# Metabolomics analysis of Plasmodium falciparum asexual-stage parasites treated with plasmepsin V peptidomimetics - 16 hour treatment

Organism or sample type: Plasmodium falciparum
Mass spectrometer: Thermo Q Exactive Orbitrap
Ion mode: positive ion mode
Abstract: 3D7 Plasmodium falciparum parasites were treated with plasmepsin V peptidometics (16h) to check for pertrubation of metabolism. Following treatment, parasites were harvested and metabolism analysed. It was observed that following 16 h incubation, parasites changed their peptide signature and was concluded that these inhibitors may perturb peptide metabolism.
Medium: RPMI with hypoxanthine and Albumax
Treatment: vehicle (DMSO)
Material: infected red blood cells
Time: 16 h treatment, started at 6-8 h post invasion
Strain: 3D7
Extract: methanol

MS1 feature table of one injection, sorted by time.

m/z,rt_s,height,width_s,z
87.176,286,9.4e4,9,-
212.033,286,9.2e4,12,-
838.623,286,9.1e4,9,-
610.539,286,7.5e4,5,-
654.828,287,1.9e5,178,-
792.550,287,1.1e5,17,-
90.633,287,9.8e4,7,-
777.558,287,9.1e4,19,-
698.792,287,3.6e4,9,-
169.949,287,3.4e4,9,-
831.810,288,1.2e5,10,-
844.731,288,7.4e4,13,-
158.154,288,7.3e4,7,-
172.097,288,6.9e4,12,-
559.855,288,6.1e4,6,-
87.518,288,5.6e4,8,-
269.128,289,1.3e5,48,-
86.952,289,9.6e4,7,-
322.271,289,8.9e4,20,-
537.874,289,7.1e4,14,-
192.069,289,7.1e4,8,-
830.713,289,6.7e4,21,-
251.164,289,6.3e4,9,-
152.128,289,6.1e4,19,-
648.627,290,3.8e5,66,-
214.090,290,2.7e5,50,-
424.863,290,2.7e5,174,-
778.828,290,2.5e5,176,-
383.330,290,1.5e5,37,-
508.846,290,1.4e5,170,-
813.546,290,1.4e5,24,-
636.554,290,9.0e4,13,-
155.081,290,8.1e4,6,-
146.081,290,7.5e4,5,-
794.610,290,7.3e4,7,-
739.506,290,7.2e4,10,-
771.569,290,7.1e4,9,-
795.568,290,6.7e4,6,-
87.063,290,3.7e4,15,-
212.935,291,3.9e5,112,-
274.934,291,3.1e5,128,-
674.837,291,1.2e5,13,-
639.573,291,7.2e4,12,-
773.584,291,6.6e4,21,-
805.550,291,6.5e4,9,-
549.869,291,6.3e4,22,-
850.588,291,5.1e4,28,-
486.837,292,1.3e5,161,-
87.511,292,7.9e4,4,-
476.251,292,4.9e4,7,-
755.575,292,3.4e4,12,-
486.866,293,3.4e5,174,-
814.554,293,7.3e4,27,-
775.540,293,6.9e4,14,-
769.811,293,6.5e4,5,-
471.352,294,1.6e5,45,-
106.971,294,1.1e5,14,-
765.523,294,7.2e4,13,-
776.615,294,5.6e4,11,-
528.888,294,3.4e4,16,-
733.613,295,8.3e4,7,-
757.618,295,7.6e4,13,-
87.176,295,7.6e4,10,-
592.797,295,5.3e4,8,-
694.846,296,3.2e5,175,-
87.735,296,8.5e4,5,-
613.559,296,8.2e4,25,-
269.099,296,6.6e4,5,-
840.568,296,6.0e4,10,-
222.112,296,5.9e4,13,-
662.569,296,4.5e4,18,-
196.105,296,4.1e4,7,-
118.086,297,2.3e5,57,-
130.957,297,9.3e4,14,-
256.059,297,8.9e4,13,-
527.886,297,7.3e4,22,-
828.700,297,7.3e4,22,-
148.039,297,6.4e4,7,-
239.089,297,5.8e4,8,-
671.613,297,5.6e4,9,-
640.585,298,1.5e5,55,-
747.829,298,1.3e5,13,-
90.633,298,8.9e4,8,-
796.620,298,8.8e4,5,-
128.942,298,6.4e4,12,-
760.773,298,4.8e4,9,-
404.388,298,2.4e5,6,-
649.630,298,1.8e5,53,-
791.549,298,7.2e4,9,-
236.180,298,7.0e4,8,-
128.963,298,6.7e4,21,-
236.072,298,6.2e4,4,-
384.334,298,5.1e4,6,-
87.735,299,8.7e4,5,-
818.710,299,7.3e4,19,-
87.511,299,7.3e4,10,-
130.966,299,6.5e4,6,-
199.169,299,5.8e4,7,-
297.921,299,5.6e4,16,-
87.518,299,4.9e4,8,-
358.892,300,2.2e5,122,-
86.952,300,8.3e4,8,-
660.555,300,6.1e4,13,-
716.828,301,3.4e5,176,-
166.050,301,2.7e5,57,-
87.400,301,1.3e5,4,-
104.070,301,6.3e4,6,-
151.096,302,2.4e5,95,-
552.809,302,1.6e5,176,-
486.832,302,1.5e5,7,-
128.070,302,6.4e4,7,-
174.055,302,5.9e4,8,-
166.975,302,5.7e4,19,-
472.356,304,5.1e4,9,-
663.847,305,1.3e5,13,-
796.583,305,6.9e4,4,-
634.539,305,5.4e4,11,-
87.400,306,1.3e5,7,-
251.164,306,1.0e5,4,-
87.735,306,7.6e4,9,-
641.590,306,6.6e4,9,-
87.518,306,6.1e4,6,-
246.169,306,4.9e4,33,-
497.341,306,4.5e4,5,-
163.123,307,1.7e5,18,-
173.078,307,9.0e4,10,-
90.633,307,8.4e4,8,-
87.511,307,5.6e4,9,-
298.097,307,5.5e4,5,-
381.903,307,4.8e4,30,-
999.774,307,3.9e4,11,-
570.846,308,2.5e5,177,-
268.104,308,1.3e5,35,-
90.521,308,9.1e4,72,-
177.091,308,6.9e4,5,-
214.099,308,4.1e4,14,-
837.544,309,4.0e4,10,-
315.300,309,3.4e4,17,-
475.873,310,4.1e4,5,-
1114.757,311,8.1e4,15,-
796.582,311,6.0e4,8,-
676.809,312,1.0e5,149,-
224.128,312,8.0e4,21,-
636.792,312,6.8e4,14,-
645.541,312,5.2e4,13,-
87.400,313,1.0e5,9,-
780.590,314,1.4e5,46,1
275.913,314,6.5e4,4,-
811.799,314,5.6e4,10,-
218.111,314,5.4e4,5,-
630.618,314,5.1e4,9,-
928.754,314,4.1e4,11,-
168.123,314,9.6e4,79,-
128.963,314,6.3e4,19,-
128.937,314,4.6e4,8,-
161.096,315,1.0e5,118,-
1021.756,315,5.2e4,16,-
170.950,315,3.9e4,22,-
695.849,315,3.5e4,14,-
208.938,316,1.2e5,109,-
906.773,316,7.7e4,155,-
1063.747,316,4.2e4,7,-
801.811,318,5.3e4,5,-
696.816,319,4.5e4,6,-
692.520,319,3.5e4,30,-
650.639,320,7.9e4,53,-
156.076,320,4.7e4,6,-
775.539,320,4.2e4,20,-
528.889,320,4.0e4,21,-
550.870,321,3.9e4,6,-
795.569,321,3.5e4,21,-
128.943,322,5.6e4,9,-
848.571,322,3.9e4,9,-
185.042,322,3.8e4,21,-
171.149,323,9.2e4,164,-
506.874,323,7.7e4,8,-
128.970,323,6.1e4,10,-
128.938,323,5.6e4,9,-
830.713,323,5.4e4,6,-
169.949,323,4.9e4,6,-
517.865,323,4.2e4,16,-
250.118,324,9.6e4,175,-
601.847,324,8.3e4,13,-
537.873,324,6.8e4,8,-
87.735,324,6.3e4,9,-
128.935,324,5.1e4,8,-
773.649,324,4.8e4,9,-
87.518,324,4.6e4,16,-
581.837,324,3.8e4,12,-
359.921,324,3.4e4,9,-
369.351,325,3.8e5,7,1
179.106,325,1.5e5,22,-
404.388,325,1.4e5,5,-
786.653,325,1.2e5,39,-
592.798,325,5.5e4,17,-
539.845,325,4.1e4,3,-
647.615,325,3.8e4,13,-
559.855,326,5.8e4,7,-
840.700,326,5.1e4,20,-
90.744,326,4.5e4,10,-
